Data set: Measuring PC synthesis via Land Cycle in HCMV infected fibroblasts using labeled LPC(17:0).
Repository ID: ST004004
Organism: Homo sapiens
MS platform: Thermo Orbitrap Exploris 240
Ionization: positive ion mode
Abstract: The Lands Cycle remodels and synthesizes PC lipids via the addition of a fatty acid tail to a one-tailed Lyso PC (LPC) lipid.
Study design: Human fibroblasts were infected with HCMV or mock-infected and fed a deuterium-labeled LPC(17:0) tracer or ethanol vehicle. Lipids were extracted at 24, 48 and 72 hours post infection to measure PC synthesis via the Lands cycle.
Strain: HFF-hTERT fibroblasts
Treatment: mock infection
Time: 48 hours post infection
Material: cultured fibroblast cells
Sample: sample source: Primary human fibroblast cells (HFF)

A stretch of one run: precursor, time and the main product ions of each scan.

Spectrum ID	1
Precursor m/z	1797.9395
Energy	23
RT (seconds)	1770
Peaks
1. Masse 202.0890 Int. 100
2. Masse 1402.5447 Int. 61
3. Masse 1248.0450 Int. 58
4. Masse 1746.5096 Int. 53
5. Masse 1458.9865 Int. 52
6. Masse 281.0017 Int. 51
7. Masse 500.4088 Int. 49
8. Masse 173.9970 Int. 48
9. Masse 205.2843 Int. 47
10. Masse 166.7314 Int. 46
11. Masse 163.6798 Int. 45

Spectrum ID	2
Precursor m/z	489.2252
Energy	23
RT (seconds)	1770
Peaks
1. Masse 489.2245 Int. 100
2. Masse 110.1125 Int. 8
3. Masse 397.3706 Int. 7
4. Masse 146.9168 Int. 7
5. Masse 149.8298 Int. 6
6. Masse 121.0131 Int. 6

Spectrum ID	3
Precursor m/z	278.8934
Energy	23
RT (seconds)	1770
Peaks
1. Masse 109.4540 Int. 100
2. Masse 161.3784 Int. 96
3. Masse 263.6990 Int. 95
4. Masse 96.3893 Int. 93
5. Masse 70.6555 Int. 90
6. Masse 96.2573 Int. 88
7. Masse 64.1564 Int. 83
8. Masse 132.4295 Int. 83
9. Masse 135.1395 Int. 81
10. Masse 88.9229 Int. 79

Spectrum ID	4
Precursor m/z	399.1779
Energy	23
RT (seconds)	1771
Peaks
1. Masse 399.1776 Int. 100
2. Masse 96.7326 Int. 3
3. Masse 231.5576 Int. 3
4. Masse 143.5094 Int. 3
5. Masse 117.3921 Int. 3
6. Masse 232.6138 Int. 2
7. Masse 243.8374 Int. 2
8. Masse 134.4612 Int. 2
9. Masse 99.3389 Int. 2
10. Masse 72.6878 Int. 2

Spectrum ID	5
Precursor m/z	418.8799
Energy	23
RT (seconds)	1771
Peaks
1. Masse 282.9049 Int. 100
2. Masse 58.1135 Int. 65
3. Masse 55.1464 Int. 63
4. Masse 65.5371 Int. 60
5. Masse 77.7205 Int. 59
6. Masse 110.9060 Int. 54

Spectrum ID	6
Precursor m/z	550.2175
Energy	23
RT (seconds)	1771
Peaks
1. Masse 433.7876 Int. 100
2. Masse 344.9790 Int. 90
3. Masse 282.1437 Int. 88
4. Masse 175.0431 Int. 84
5. Masse 123.9696 Int. 81
6. Masse 203.7570 Int. 80

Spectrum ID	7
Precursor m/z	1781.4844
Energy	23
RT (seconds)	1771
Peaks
1. Masse 202.0658 Int. 100
2. Masse 1749.5129 Int. 86
3. Masse 180.9201 Int. 68
4. Masse 423.7881 Int. 67
5. Masse 587.9025 Int. 66
6. Masse 386.6418 Int. 64
7. Masse 228.9367 Int. 59
8. Masse 541.2054 Int. 58

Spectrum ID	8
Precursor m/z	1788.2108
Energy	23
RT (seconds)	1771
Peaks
1. Masse 560.9358 Int. 100
2. Masse 1163.3773 Int. 96
3. Masse 543.7933 Int. 95
4. Masse 175.7755 Int. 92
5. Masse 726.1552 Int. 92
6. Masse 266.9343 Int. 88
7. Masse 286.5506 Int. 86
8. Masse 243.5144 Int. 83

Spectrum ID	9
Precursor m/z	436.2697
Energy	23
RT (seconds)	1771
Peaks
1. Masse 202.0657 Int. 100
2. Masse 281.2732 Int. 58
3. Masse 127.0349 Int. 55
4. Masse 121.9785 Int. 53
5. Masse 244.7208 Int. 52
6. Masse 110.1366 Int. 50
7. Masse 168.0630 Int. 49
8. Masse 56.0490 Int. 48

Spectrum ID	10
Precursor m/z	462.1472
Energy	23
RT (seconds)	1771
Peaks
1. Masse 247.2395 Int. 100
2. Masse 291.7839 Int. 92
3. Masse 257.1601 Int. 82
4. Masse 282.1379 Int. 77

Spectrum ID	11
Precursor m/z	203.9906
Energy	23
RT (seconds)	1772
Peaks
1. Masse 203.9905 Int. 100
2. Masse 79.0528 Int. 15
3. Masse 58.9787 Int. 14
4. Masse 69.0728 Int. 14
5. Masse 71.0302 Int. 13
6. Masse 137.9977 Int. 13

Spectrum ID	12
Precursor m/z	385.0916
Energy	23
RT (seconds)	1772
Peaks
1. Masse 385.0912 Int. 100
2. Masse 72.0212 Int. 25
3. Masse 222.1650 Int. 20
4. Masse 64.0018 Int. 20
5. Masse 77.0938 Int. 19
6. Masse 327.0634 Int. 18
7. Masse 215.0931 Int. 18

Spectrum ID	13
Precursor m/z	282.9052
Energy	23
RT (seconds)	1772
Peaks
1. Masse 202.0657 Int. 100
2. Masse 50.0598 Int. 56
3. Masse 50.0049 Int. 53
4. Masse 183.8538 Int. 48

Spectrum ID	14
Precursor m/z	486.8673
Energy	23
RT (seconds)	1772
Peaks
1. Masse 202.0891 Int. 100
2. Masse 428.1121 Int. 60
3. Masse 65.8998 Int. 56
4. Masse 109.9688 Int. 46
5. Masse 104.0173 Int. 46
6. Masse 85.8848 Int. 46

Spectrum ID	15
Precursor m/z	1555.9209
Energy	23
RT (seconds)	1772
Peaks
1. Masse 202.0889 Int. 100
2. Masse 1207.9923 Int. 65
3. Masse 474.6278 Int. 62
4. Masse 303.2386 Int. 61
5. Masse 674.1520 Int. 59
6. Masse 511.1689 Int. 59
7. Masse 620.5192 Int. 59
8. Masse 358.7616 Int. 58
9. Masse 275.8464 Int. 58
10. Masse 288.7563 Int. 51

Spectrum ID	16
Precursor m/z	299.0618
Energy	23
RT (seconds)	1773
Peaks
1. Masse 299.0611 Int. 100
2. Masse 275.3303 Int. 94
3. Masse 69.0611 Int. 83
4. Masse 120.9084 Int. 81
5. Masse 277.1885 Int. 74

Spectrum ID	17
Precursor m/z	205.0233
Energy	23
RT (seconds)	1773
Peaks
1. Masse 205.0232 Int. 100
2. Masse 88.9780 Int. 13
3. Masse 202.9353 Int. 11
4. Masse 56.0653 Int. 11
5. Masse 95.0975 Int. 10
6. Masse 114.0262 Int. 10
7. Masse 141.0711 Int. 10
8. Masse 98.0097 Int. 8

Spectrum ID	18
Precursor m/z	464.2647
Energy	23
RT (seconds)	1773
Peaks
1. Masse 67.1448 Int. 100
2. Masse 100.8978 Int. 98
3. Masse 86.2988 Int. 89
4. Masse 118.7048 Int. 87
5. Masse 90.0075 Int. 82
6. Masse 115.9479 Int. 81

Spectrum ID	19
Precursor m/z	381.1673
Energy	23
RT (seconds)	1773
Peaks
1. Masse 381.1671 Int. 100
2. Masse 305.3509 Int. 8
3. Masse 128.0795 Int. 7
4. Masse 67.9102 Int. 7
5. Masse 260.0055 Int. 6
6. Masse 134.8806 Int. 6

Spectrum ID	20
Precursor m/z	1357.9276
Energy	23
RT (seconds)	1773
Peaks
1. Masse 321.5148 Int. 100
2. Masse 966.4960 Int. 100
3. Masse 782.5286 Int. 96
4. Masse 279.6126 Int. 89
5. Masse 313.4638 Int. 84
6. Masse 651.2715 Int. 83

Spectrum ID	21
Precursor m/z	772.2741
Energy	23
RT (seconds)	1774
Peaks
1. Masse 295.1035 Int. 100
2. Masse 209.7990 Int. 91
3. Masse 332.8886 Int. 89
4. Masse 80.9481 Int. 88

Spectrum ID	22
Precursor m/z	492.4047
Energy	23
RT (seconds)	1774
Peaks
1. Masse 169.5782 Int. 100
2. Masse 107.4922 Int. 97
3. Masse 104.1912 Int. 92
4. Masse 301.0571 Int. 92
5. Masse 53.2288 Int. 92
6. Masse 69.7991 Int. 90
7. Masse 129.2363 Int. 90
8. Masse 88.0951 Int. 88
9. Masse 62.4648 Int. 88
10. Masse 116.2842 Int. 87
11. Masse 54.6278 Int. 86
12. Masse 71.9480 Int. 75

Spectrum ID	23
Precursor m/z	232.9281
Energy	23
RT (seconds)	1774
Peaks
1. Masse 194.2130 Int. 100

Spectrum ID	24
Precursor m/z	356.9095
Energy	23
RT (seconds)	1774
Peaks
1. Masse 268.7444 Int. 100
2. Masse 299.0300 Int. 95
3. Masse 100.0340 Int. 93
4. Masse 110.0672 Int. 91
5. Masse 104.9451 Int. 90
6. Masse 315.8848 Int. 88
7. Masse 332.1166 Int. 81
8. Masse 76.9442 Int. 78

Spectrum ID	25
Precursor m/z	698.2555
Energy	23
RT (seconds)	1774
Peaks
1. Masse 295.1040 Int. 100
2. Masse 369.1208 Int. 52
3. Masse 390.4063 Int. 50
4. Masse 389.7675 Int. 49
5. Masse 342.7498 Int. 45
6. Masse 189.2249 Int. 44
7. Masse 146.8527 Int. 40

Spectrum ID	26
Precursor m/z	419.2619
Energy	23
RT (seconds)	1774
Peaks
1. Masse 177.1303 Int. 100
2. Masse 275.1993 Int. 85
3. Masse 223.9377 Int. 82
4. Masse 396.3372 Int. 82
5. Masse 134.1266 Int. 82
6. Masse 151.0599 Int. 78
7. Masse 187.9698 Int. 76

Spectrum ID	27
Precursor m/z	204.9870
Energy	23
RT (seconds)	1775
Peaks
1. Masse 204.9872 Int. 100
2. Masse 88.9781 Int. 23
3. Masse 71.0540 Int. 9
4. Masse 47.0322 Int. 7

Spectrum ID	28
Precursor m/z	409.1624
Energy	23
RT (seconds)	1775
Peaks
1. Masse 409.1621 Int. 100
2. Masse 89.6288 Int. 29
3. Masse 117.2244 Int. 29
4. Masse 139.7015 Int. 28
5. Masse 78.1397 Int. 28
6. Masse 94.5852 Int. 27
7. Masse 59.0749 Int. 24
8. Masse 57.3262 Int. 24
9. Masse 70.4491 Int. 23
10. Masse 103.0866 Int. 23
11. Masse 108.6706 Int. 23
12. Masse 77.5806 Int. 22

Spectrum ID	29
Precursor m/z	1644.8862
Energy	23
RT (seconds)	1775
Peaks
1. Masse 1438.7057 Int. 100
2. Masse 166.5177 Int. 94
3. Masse 409.6712 Int. 94
4. Masse 1184.2798 Int. 87
5. Masse 350.0176 Int. 87
6. Masse 708.0714 Int. 87
7. Masse 1271.3433 Int. 86
8. Masse 554.4638 Int. 85
9. Masse 611.7542 Int. 83
10. Masse 213.3101 Int. 81
11. Masse 409.6068 Int. 81
12. Masse 252.0602 Int. 75
13. Masse 233.9459 Int. 75

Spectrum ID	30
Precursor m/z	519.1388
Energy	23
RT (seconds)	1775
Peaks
1. Masse 288.8859 Int. 100
2. Masse 299.0642 Int. 90
3. Masse 192.8536 Int. 79
4. Masse 180.1481 Int. 73
5. Masse 511.8734 Int. 72
6. Masse 118.0654 Int. 71
7. Masse 109.8499 Int. 70
8. Masse 505.1528 Int. 68
